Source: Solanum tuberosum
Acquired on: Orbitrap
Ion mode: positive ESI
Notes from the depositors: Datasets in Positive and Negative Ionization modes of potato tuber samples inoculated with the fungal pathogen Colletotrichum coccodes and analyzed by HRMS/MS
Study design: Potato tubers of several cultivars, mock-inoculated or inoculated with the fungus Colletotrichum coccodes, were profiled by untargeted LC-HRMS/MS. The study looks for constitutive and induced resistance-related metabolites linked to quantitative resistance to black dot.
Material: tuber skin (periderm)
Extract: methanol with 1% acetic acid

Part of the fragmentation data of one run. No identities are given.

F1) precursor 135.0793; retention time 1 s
(84.0325 11%)
(93.0453 100%)
(94.0531 77%)
(135.0791 62%)

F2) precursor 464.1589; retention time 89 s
(103.0546 11%)
(131.0493 100%)
(163.0753 54%)

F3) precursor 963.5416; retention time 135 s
(84.0449 5%)
(91.9694 13%)
(98.0966 11%)
(101.1059 4%)
(183.0423 3%)
(252.1123 3%)
(290.3299 3%)
(328.0007 4%)
(587.7607 4%)
(634.1191 4%)
(963.5408 100%)

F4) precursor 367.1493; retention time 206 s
(90.9768 2%)
(315.8858 3%)
(331.1706 3%)
(343.8825 3%)
(367.1485 100%)

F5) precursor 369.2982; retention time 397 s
(253.8160 7%)
(369.2987 100%)
